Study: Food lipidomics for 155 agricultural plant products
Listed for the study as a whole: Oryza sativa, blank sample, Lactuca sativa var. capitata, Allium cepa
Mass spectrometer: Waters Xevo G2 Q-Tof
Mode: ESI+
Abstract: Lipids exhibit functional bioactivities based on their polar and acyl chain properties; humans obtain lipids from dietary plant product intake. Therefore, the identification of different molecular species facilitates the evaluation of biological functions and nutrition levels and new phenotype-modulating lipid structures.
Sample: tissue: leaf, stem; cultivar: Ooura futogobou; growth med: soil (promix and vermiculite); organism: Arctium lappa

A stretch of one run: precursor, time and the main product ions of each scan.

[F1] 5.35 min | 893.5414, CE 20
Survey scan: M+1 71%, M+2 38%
very strong (>70%): 555.224 / 615.243. strong (30-70%): 556.228 / 614.235 / 616.247 / 893.535. medium (10-30%): 557.224 / 583.219 / 584.221 / 617.238. weak (<10%): 481.184 / 557.199 / 558.222 / 570.251 / 582.202 / 583.197 / 585.224 / 587.222 / 615.029 / 617.217 / 617.261 / 833.499.

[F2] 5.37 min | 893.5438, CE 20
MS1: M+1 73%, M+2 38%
very strong (>70%): 555.222. strong (30-70%): 556.234 / 614.236 / 615.234 / 615.255 / 616.242 / 893.544. medium (10-30%): 556.209 / 557.226 / 583.216 / 617.251. weak (<10%): 458.039 / 481.199 / 541.215 / 555.111 / 584.213 / 584.233 / 585.223 / 588.219 / 617.212 / 622.108 / 834.507.

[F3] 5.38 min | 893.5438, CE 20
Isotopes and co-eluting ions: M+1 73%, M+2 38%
very strong (>70%): 555.224 / 615.237. strong (30-70%): 556.230 / 614.248 / 616.243 / 893.548. medium (10-30%): 557.225 / 583.217 / 584.219 / 614.223 / 617.236 / 617.262. weak (<10%): 481.186 / 558.208 / 582.209 / 584.251 / 584.444 / 585.193 / 585.240 / 587.245 / 616.293 / 834.496.

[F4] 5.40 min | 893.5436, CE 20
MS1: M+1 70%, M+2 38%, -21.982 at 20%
very strong (>70%): 615.234. strong (30-70%): 555.214 / 556.233 / 614.237. medium (10-30%): 555.242 / 556.215 / 583.206 / 583.242 / 584.221 / 616.242 / 617.236 / 893.532. weak (<10%): 482.181 / 509.182 / 555.273 / 557.222 / 558.232 / 584.263 / 616.211 / 616.271 / 658.264 / 833.501.

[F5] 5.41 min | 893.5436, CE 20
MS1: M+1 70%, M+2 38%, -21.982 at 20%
very strong (>70%): 555.209 / 555.234 / 556.223 / 614.234 / 615.241 / 616.245. strong (30-70%): 893.546. medium (10-30%): 545.464 / 556.191 / 583.192 / 583.225 / 584.211 / 584.237 / 617.246 / 629.489. weak (<10%): 261.229 / 517.407 / 556.281 / 557.218 / 557.242 / 583.251 / 585.214.

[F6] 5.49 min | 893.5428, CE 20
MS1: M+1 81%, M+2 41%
very strong (>70%): 614.237 / 615.242. strong (30-70%): 555.221 / 616.242. medium (10-30%): 556.209 / 556.232 / 557.218 / 617.255 / 893.545. weak (<10%): 341.977 / 481.174 / 481.197 / 482.200 / 554.208 / 555.159 / 582.216 / 583.221 / 584.221 / 588.256 / 614.307 / 616.174 / 617.231.

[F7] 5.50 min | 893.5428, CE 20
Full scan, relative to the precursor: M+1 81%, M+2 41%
very strong (>70%): 555.226 / 614.236 / 615.241. strong (30-70%): 556.225 / 616.243. medium (10-30%): 557.221 / 893.549. weak (<10%): 481.184 / 482.191 / 483.158 / 557.244 / 583.224 / 587.247 / 617.218 / 617.248 / 621.899.

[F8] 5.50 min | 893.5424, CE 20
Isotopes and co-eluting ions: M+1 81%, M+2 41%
very strong (>70%): 614.236 / 615.240. strong (30-70%): 555.223 / 556.225 / 616.239. medium (10-30%): 557.222 / 617.244 / 893.536. weak (<10%): 481.191 / 482.182 / 583.224 / 587.256 / 617.221.

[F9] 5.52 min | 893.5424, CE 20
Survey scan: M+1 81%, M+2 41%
very strong (>70%): 555.224 / 614.236 / 615.240. strong (30-70%): 616.241. medium (10-30%): 556.227 / 557.230 / 617.246 / 893.539. weak (<10%): 481.170 / 481.191 / 482.193 / 483.198 / 556.194 / 557.207 / 583.206 / 583.231 / 587.247.

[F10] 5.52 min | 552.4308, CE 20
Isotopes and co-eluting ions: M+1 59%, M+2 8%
very strong (>70%): 147.121 / 173.136 / 194.108. strong (30-70%): 119.089 / 120.089 / 133.065 / 147.113 / 157.103 / 185.131 / 203.138 / 203.185 / 209.132 / 223.149 / 354.282 / 460.370. medium (10-30%): 107.083 / 109.104 / 137.132 / 145.104 / 170.106 / 186.139 / 552.428.

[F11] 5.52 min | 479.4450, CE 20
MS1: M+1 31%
very strong (>70%): 111.113 / 421.407. strong (30-70%): 111.118 / 123.112 / 422.399. medium (10-30%): 109.070 / 109.104 / 109.110 / 111.127 / 113.096 / 119.082 / 121.103 / 141.053 / 142.092 / 231.209 / 265.308 / 337.312 / 351.319 / 361.382 / 385.382 / 423.400 / 424.423.

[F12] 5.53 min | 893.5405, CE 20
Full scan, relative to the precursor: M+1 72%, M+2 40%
very strong (>70%): 555.222 / 614.236 / 615.240. strong (30-70%): 556.224 / 616.241. medium (10-30%): 557.224 / 617.246 / 893.544. weak (<10%): 481.182 / 482.189 / 483.198 / 582.219 / 583.221 / 614.135.

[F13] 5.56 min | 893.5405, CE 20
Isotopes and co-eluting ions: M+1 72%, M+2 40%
very strong (>70%): 614.235 / 615.239. strong (30-70%): 555.223 / 556.226 / 616.243. medium (10-30%): 557.225 / 617.240 / 893.544. weak (<10%): 481.186 / 583.226 / 587.252.

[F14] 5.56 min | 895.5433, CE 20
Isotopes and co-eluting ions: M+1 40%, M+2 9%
very strong (>70%): 615.238 / 616.241. strong (30-70%): 555.224 / 556.225 / 557.225 / 614.234 / 617.240. medium (10-30%): 558.224 / 895.538. weak (<10%): 481.182 / 482.190 / 483.189 / 615.171 / 618.252 / 893.537.

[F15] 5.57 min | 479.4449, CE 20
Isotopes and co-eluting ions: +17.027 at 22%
very strong (>70%): 421.411. strong (30-70%): 109.102. medium (10-30%): 111.127 / 123.110 / 123.121 / 309.330 / 421.377 / 422.410. weak (<10%): 101.057 / 108.068 / 135.114 / 197.156 / 395.426.

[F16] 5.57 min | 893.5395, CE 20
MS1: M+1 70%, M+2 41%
very strong (>70%): 614.236 / 615.241. strong (30-70%): 555.223 / 556.223 / 616.239. medium (10-30%): 557.223 / 617.241 / 893.539. weak (<10%): 481.181 / 482.188 / 583.211 / 587.243.

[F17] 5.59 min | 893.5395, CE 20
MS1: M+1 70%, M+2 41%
very strong (>70%): 614.235 / 615.240. strong (30-70%): 555.223 / 556.226 / 616.242. medium (10-30%): 557.223 / 617.244 / 893.545. weak (<10%): 481.188 / 482.188 / 483.189.

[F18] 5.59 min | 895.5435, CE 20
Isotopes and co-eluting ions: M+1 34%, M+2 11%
very strong (>70%): 615.241 / 616.241. strong (30-70%): 555.224 / 556.228 / 557.220 / 614.238 / 617.240. medium (10-30%): 557.243 / 558.230 / 617.266 / 895.550. weak (<10%): 452.176 / 481.188 / 482.186 / 483.186 / 618.240 / 618.263 / 730.606 / 893.542.

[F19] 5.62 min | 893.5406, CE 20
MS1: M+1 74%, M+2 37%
very strong (>70%): 614.234 / 615.239. strong (30-70%): 555.222 / 616.237. medium (10-30%): 555.199 / 556.224 / 614.257 / 617.240. weak (<10%): 481.162 / 481.191 / 482.183 / 542.235 / 557.222 / 557.242 / 582.214 / 583.216 / 585.201 / 613.231 / 617.217.

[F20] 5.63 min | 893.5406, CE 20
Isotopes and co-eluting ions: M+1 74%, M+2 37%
very strong (>70%): 614.234 / 615.244. strong (30-70%): 555.229 / 556.214 / 616.242. medium (10-30%): 557.219 / 617.252 / 893.535. weak (<10%): 481.176 / 482.180 / 482.198 / 483.181 / 555.190 / 582.224 / 616.289.

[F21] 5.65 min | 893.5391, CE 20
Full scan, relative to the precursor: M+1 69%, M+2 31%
very strong (>70%): 555.222 / 614.233 / 615.239. strong (30-70%): 481.170 / 556.222 / 616.248. medium (10-30%): 557.214 / 893.548. weak (<10%): 453.162 / 482.185 / 516.226 / 557.245 / 583.247 / 587.260 / 590.267 / 614.992 / 615.073 / 616.182 / 617.238 / 617.270 / 685.810 / 834.527.

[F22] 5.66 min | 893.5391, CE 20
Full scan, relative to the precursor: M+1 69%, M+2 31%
very strong (>70%): 555.221 / 615.245. strong (30-70%): 556.228 / 614.216 / 614.248. medium (10-30%): 557.239 / 614.271 / 616.234 / 616.263 / 617.246 / 893.532. weak (<10%): 407.385 / 481.189 / 482.189 / 525.112 / 537.246 / 557.203 / 582.200 / 583.202 / 583.241 / 585.224 / 616.192.

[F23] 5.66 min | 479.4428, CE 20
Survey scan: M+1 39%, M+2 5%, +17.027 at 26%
very strong (>70%): 421.411. strong (30-70%): 109.102 / 125.134 / 421.392 / 422.406. medium (10-30%): 105.072 / 111.120 / 112.118 / 121.103 / 123.119 / 147.035 / 163.097 / 242.978 / 262.999 / 311.324 / 340.326 / 359.362 / 395.428 / 421.440 / 427.468 / 463.503.

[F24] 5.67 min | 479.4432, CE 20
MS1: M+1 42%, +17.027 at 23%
very strong (>70%): 422.415. strong (30-70%): 109.103 / 123.102 / 421.373 / 421.393 / 421.414. medium (10-30%): 111.095 / 111.112 / 121.098 / 125.127 / 125.136 / 137.097 / 137.109 / 137.136 / 177.174 / 183.207 / 212.174 / 237.207 / 262.280 / 315.275 / 387.374 / 422.390.

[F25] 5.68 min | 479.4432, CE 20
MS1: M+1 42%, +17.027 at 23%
very strong (>70%): 109.099 / 421.409. strong (30-70%): 107.090. medium (10-30%): 111.118 / 137.130 / 198.153 / 337.302 / 422.408. weak (<10%): 111.122 / 123.120 / 135.113 / 140.146 / 177.167 / 208.217 / 257.190 / 360.368.

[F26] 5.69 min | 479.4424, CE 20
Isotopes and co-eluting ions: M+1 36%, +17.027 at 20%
very strong (>70%): 109.101 / 206.814 / 421.406. strong (30-70%): 123.120 / 281.246. medium (10-30%): 109.933 / 111.106 / 123.100 / 124.109 / 137.124 / 139.156 / 144.839 / 147.110 / 161.130 / 163.151 / 191.188 / 235.206 / 259.246 / 423.411.

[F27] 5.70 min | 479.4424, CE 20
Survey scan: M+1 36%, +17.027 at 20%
very strong (>70%): 421.400. strong (30-70%): 111.110 / 175.141 / 422.399. medium (10-30%): 109.102 / 123.119 / 141.151 / 144.096 / 149.137 / 154.172 / 245.229 / 422.418 / 423.349. weak (<10%): 109.095 / 111.127 / 139.116 / 190.959 / 224.207 / 379.382.

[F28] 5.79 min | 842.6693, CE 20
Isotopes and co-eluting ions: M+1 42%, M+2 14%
very strong (>70%): 184.072 / 383.359. strong (30-70%): 384.370. medium (10-30%): 184.081 / 842.671. weak (<10%): 148.119 / 161.129 / 161.138 / 185.074 / 203.180 / 205.172 / 243.210 / 257.315 / 273.260 / 329.328 / 353.237 / 384.264 / 398.388 / 407.270 / 659.596 / 700.642 / 807.626.

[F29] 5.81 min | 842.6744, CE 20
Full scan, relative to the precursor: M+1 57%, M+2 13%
very strong (>70%): 184.072. strong (30-70%): 383.363. medium (10-30%): 135.120 / 384.365 / 842.687. weak (<10%): 119.087 / 121.103 / 124.996 / 136.043 / 147.111 / 161.133 / 175.142 / 185.068 / 202.172 / 217.194 / 243.208 / 257.226 / 341.217 / 384.320 / 407.269 / 659.611 / 700.601.

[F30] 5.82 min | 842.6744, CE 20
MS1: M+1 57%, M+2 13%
very strong (>70%): 184.074. strong (30-70%): 383.366. medium (10-30%): 244.221 / 384.372 / 384.386. weak (<10%): 123.981 / 135.117 / 147.114 / 161.135 / 175.147 / 185.076 / 217.200 / 259.207 / 302.300 / 327.291 / 383.392 / 385.371 / 407.292 / 539.560 / 657.583 / 659.551 / 680.631.

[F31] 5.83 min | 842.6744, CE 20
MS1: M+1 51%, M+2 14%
very strong (>70%): 184.075. strong (30-70%): 383.366 / 384.370. weak (<10%): 119.079 / 135.108 / 135.116 / 147.126 / 161.131 / 175.148 / 185.075 / 185.090 / 205.195 / 215.177 / 229.193 / 247.250 / 257.225 / 273.254 / 285.263 / 425.285 / 659.597 / 662.630 / 700.650.

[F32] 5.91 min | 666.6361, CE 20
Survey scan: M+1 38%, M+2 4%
very strong (>70%): 648.628. strong (30-70%): 262.254 / 649.625 / 666.632. medium (10-30%): 280.264 / 280.276 / 298.269 / 299.251 / 368.383 / 630.622. weak (<10%): 121.102 / 123.114 / 245.233 / 263.239 / 263.260 / 281.273 / 299.274 / 316.285 / 613.637 / 631.634 / 649.669 / 650.621.

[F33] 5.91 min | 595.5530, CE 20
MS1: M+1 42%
very strong (>70%): 144.080. medium (10-30%): 145.085 / 161.103. weak (<10%): 261.217 / 359.385 / 578.515 / 578.547.

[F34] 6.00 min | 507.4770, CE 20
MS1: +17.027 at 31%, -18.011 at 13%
very strong (>70%): 165.163 / 449.435. strong (30-70%): 109.099. medium (10-30%): 111.118 / 113.056 / 123.120 / 125.138 / 173.078 / 450.418 / 450.447. weak (<10%): 110.099 / 111.085 / 112.119 / 137.133 / 137.181 / 139.109 / 235.152 / 364.299 / 389.410 / 424.438 / 449.457 / 449.486.

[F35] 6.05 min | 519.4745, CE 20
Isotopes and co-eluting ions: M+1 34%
very strong (>70%): 519.476. weak (<10%): 111.014 / 121.102 / 126.033 / 135.120 / 139.040 / 141.134 / 197.114 / 225.152 / 225.160 / 237.153 / 251.160 / 253.175 / 281.202 / 295.237.

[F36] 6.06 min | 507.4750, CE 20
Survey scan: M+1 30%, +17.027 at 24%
very strong (>70%): 449.444. strong (30-70%): 109.104 / 209.214 / 449.408. medium (10-30%): 109.098 / 112.125 / 138.140 / 202.129 / 325.340 / 431.424 / 431.445 / 450.445 / 451.444 / 459.931. weak (<10%): 107.086 / 111.115 / 126.136 / 137.131 / 139.102 / 153.159 / 235.017 / 451.426.

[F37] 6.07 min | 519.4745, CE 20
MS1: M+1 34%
very strong (>70%): 519.474. weak (<10%): 133.089 / 135.111 / 139.083 / 150.060 / 154.060 / 159.112 / 167.078 / 181.081 / 209.152 / 211.130 / 217.120 / 239.181 / 251.160 / 251.167 / 253.183 / 282.216 / 339.281 / 393.345 / 421.374 / 436.888 / 457.556.

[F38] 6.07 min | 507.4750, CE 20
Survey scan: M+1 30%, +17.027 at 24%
very strong (>70%): 449.439 / 450.461. strong (30-70%): 109.104 / 111.083 / 111.112 / 133.101 / 137.131 / 139.147 / 214.774 / 240.265 / 423.447 / 431.415 / 431.434 / 449.420 / 450.432. medium (10-30%): 107.089 / 122.107 / 141.092 / 153.128 / 207.167 / 253.261 / 413.406.

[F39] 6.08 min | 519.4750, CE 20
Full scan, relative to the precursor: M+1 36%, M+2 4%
very strong (>70%): 519.472. weak (<10%): 111.007 / 113.026 / 121.097 / 127.043 / 139.032 / 181.118 / 183.108 / 195.107 / 195.161 / 209.120 / 225.140 / 239.157 / 239.181 / 244.957 / 281.216 / 295.246 / 337.278 / 345.378 / 394.732 / 435.380 / 450.399.

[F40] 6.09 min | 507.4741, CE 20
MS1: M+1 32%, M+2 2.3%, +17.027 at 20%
very strong (>70%): 449.430. strong (30-70%): 450.427. medium (10-30%): 109.099 / 109.106 / 125.134 / 135.107 / 202.040 / 231.212 / 313.334 / 451.438. weak (<10%): 115.116 / 119.078 / 120.094 / 123.120 / 125.099 / 175.147 / 197.192 / 368.927 / 379.316 / 389.407 / 393.256 / 468.431.

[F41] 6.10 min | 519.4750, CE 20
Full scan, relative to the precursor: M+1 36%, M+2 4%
very strong (>70%): 519.478. weak (<10%): 111.014 / 139.029 / 139.076 / 168.101 / 183.107 / 239.146 / 265.166 / 281.206 / 293.831 / 303.310 / 304.247 / 309.232 / 352.292 / 393.339.

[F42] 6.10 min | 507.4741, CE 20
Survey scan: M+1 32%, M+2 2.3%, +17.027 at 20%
very strong (>70%): 449.428. strong (30-70%): 450.430. medium (10-30%): 101.041 / 105.067 / 109.102 / 111.125 / 123.080 / 129.120 / 138.125 / 138.133 / 151.142 / 282.847 / 295.235 / 339.358 / 344.335 / 405.400 / 406.427 / 451.450 / 490.486. weak (<10%): 203.179 / 342.925 / 387.409.

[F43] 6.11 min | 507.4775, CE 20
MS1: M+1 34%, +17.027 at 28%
very strong (>70%): 449.432. strong (30-70%): 109.104. medium (10-30%): 111.111 / 123.121 / 389.409 / 450.420 / 450.461. weak (<10%): 107.079 / 111.119 / 112.122 / 209.200 / 222.203 / 261.259 / 337.319 / 401.243 / 405.400 / 449.340 / 461.460 / 491.518.

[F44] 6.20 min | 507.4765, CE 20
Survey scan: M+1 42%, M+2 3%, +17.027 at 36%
very strong (>70%): 449.433. strong (30-70%): 109.102 / 111.115. medium (10-30%): 111.079 / 125.130 / 137.134 / 267.755 / 371.376 / 431.436 / 449.401 / 450.434 / 451.448 / 491.508. weak (<10%): 123.115 / 123.122 / 195.203 / 277.282 / 295.263 / 323.183 / 406.406 / 432.417 / 446.975.

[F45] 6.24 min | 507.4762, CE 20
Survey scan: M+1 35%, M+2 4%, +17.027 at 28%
very strong (>70%): 449.426. medium (10-30%): 109.105 / 110.105 / 450.446. weak (<10%): 107.086 / 109.095 / 111.110 / 111.117 / 123.115 / 125.131 / 137.128 / 152.121 / 153.168 / 179.146 / 245.838 / 249.249 / 249.264 / 263.268 / 337.263 / 387.394 / 423.449 / 452.433.

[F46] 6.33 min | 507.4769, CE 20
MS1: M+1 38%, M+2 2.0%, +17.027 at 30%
very strong (>70%): 423.430 / 449.437. strong (30-70%): 109.104 / 450.450. medium (10-30%): 111.115 / 111.122 / 123.117 / 123.125 / 191.177 / 337.315. weak (<10%): 125.136 / 193.202 / 239.245 / 352.310 / 389.406 / 393.396 / 423.485 / 431.419 / 449.466.

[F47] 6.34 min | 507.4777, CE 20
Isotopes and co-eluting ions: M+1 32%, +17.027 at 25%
very strong (>70%): 111.078 / 449.437. strong (30-70%): 121.104 / 137.143 / 179.143 / 275.273 / 449.405 / 450.422 / 450.449. medium (10-30%): 111.121 / 113.134 / 137.137 / 139.111 / 147.114 / 151.149 / 154.090 / 158.104 / 281.254 / 389.396 / 407.424 / 413.379 / 473.451.

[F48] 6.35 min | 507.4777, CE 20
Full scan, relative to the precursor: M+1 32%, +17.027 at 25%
very strong (>70%): 168.180 / 449.436. strong (30-70%): 111.083 / 111.120. medium (10-30%): 111.074 / 137.139 / 151.160 / 155.111 / 223.213 / 363.356 / 405.410 / 413.416 / 450.446. weak (<10%): 121.099 / 123.112 / 123.120 / 141.105 / 239.203 / 293.831 / 302.273 / 379.374 / 433.451.

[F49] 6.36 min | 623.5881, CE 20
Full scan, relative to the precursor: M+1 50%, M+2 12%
very strong (>70%): 144.083. medium (10-30%): 623.587. weak (<10%): 145.084 / 161.105 / 161.114 / 162.112 / 606.568.

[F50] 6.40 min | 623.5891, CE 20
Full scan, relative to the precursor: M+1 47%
very strong (>70%): 144.083. medium (10-30%): 145.085 / 161.107. weak (<10%): 145.072 / 480.512 / 606.556 / 606.573 / 607.571.

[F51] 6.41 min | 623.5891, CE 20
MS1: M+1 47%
very strong (>70%): 144.082. medium (10-30%): 145.086 / 161.110. weak (<10%): 481.503 / 607.561.

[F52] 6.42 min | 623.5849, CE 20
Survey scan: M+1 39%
very strong (>70%): 144.083. strong (30-70%): 623.582. medium (10-30%): 161.109. weak (<10%): 145.084 / 161.118 / 606.566 / 607.604.

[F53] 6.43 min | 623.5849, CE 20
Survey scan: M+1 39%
very strong (>70%): 144.083. medium (10-30%): 145.081 / 161.107. weak (<10%): 144.053 / 162.118 / 480.488 / 506.529 / 606.553 / 606.582 / 623.593.

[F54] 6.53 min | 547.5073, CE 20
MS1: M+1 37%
very strong (>70%): 547.506. weak (<10%): 111.119 / 127.036 / 135.078 / 135.118 / 139.037 / 167.079 / 167.110 / 177.136 / 181.119 / 195.138 / 237.146 / 237.163 / 239.172 / 267.194 / 282.210 / 295.220 / 312.277 / 317.844 / 323.251 / 365.288 / 414.889.

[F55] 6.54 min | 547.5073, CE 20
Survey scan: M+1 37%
very strong (>70%): 547.508. weak (<10%): 107.084 / 181.086 / 183.088 / 197.119 / 239.164 / 240.157 / 267.191 / 268.209 / 295.230 / 309.234 / 323.257 / 337.277 / 365.310 / 537.383.

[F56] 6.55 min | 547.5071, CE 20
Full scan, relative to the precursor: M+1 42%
very strong (>70%): 547.509. weak (<10%): 119.081 / 124.051 / 127.040 / 135.111 / 153.089 / 169.091 / 181.126 / 197.117 / 211.136 / 223.139 / 225.139 / 225.153 / 237.152 / 239.164 / 251.168 / 267.200 / 281.204 / 281.225 / 295.227 / 337.281 / 463.396.

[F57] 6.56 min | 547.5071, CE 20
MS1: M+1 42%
very strong (>70%): 547.506. weak (<10%): 107.089 / 139.040 / 197.118 / 239.161 / 253.182 / 267.185 / 267.208 / 268.193 / 281.195 / 295.232 / 506.469.

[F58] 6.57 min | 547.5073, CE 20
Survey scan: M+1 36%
very strong (>70%): 547.508. weak (<10%): 111.006 / 139.041 / 183.099 / 197.125 / 225.146 / 239.169 / 253.187 / 267.199 / 275.028 / 295.230 / 309.237 / 351.278 / 365.875 / 379.322 / 393.326 / 464.405.

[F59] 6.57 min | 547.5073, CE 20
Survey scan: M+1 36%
very strong (>70%): 547.507. weak (<10%): 111.009 / 191.145 / 211.141 / 239.168 / 253.173 / 267.198 / 310.241.

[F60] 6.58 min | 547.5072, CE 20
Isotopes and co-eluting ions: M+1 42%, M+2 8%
very strong (>70%): 547.507. weak (<10%): 111.006 / 126.030 / 209.119 / 225.137 / 253.174 / 267.197 / 323.259 / 337.274 / 366.312 / 407.364 / 477.399 / 505.460.

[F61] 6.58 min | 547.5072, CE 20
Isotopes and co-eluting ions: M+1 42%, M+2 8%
very strong (>70%): 547.506. weak (<10%): 107.084 / 111.012 / 139.039 / 181.124 / 225.151 / 253.172 / 253.183 / 267.188 / 337.277 / 393.319 / 407.355 / 449.410.

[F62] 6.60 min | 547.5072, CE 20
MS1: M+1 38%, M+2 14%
very strong (>70%): 547.507. weak (<10%): 109.103 / 111.012 / 126.039 / 139.044 / 167.114 / 177.101 / 178.124 / 211.137 / 239.167 / 253.181 / 281.214 / 282.209 / 295.226 / 309.236 / 319.024 / 337.279 / 365.288 / 421.363 / 436.380 / 483.500 / 545.434.

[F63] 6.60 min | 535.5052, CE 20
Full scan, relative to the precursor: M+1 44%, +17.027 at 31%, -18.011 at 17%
very strong (>70%): 477.457. medium (10-30%): 109.101 / 111.119 / 419.436 / 477.480 / 478.471 / 479.471. weak (<10%): 119.085 / 129.129 / 141.169 / 217.187 / 225.879 / 238.268 / 279.307 / 291.267 / 295.256 / 310.288 / 381.415 / 435.468 / 451.484 / 452.480 / 478.442.
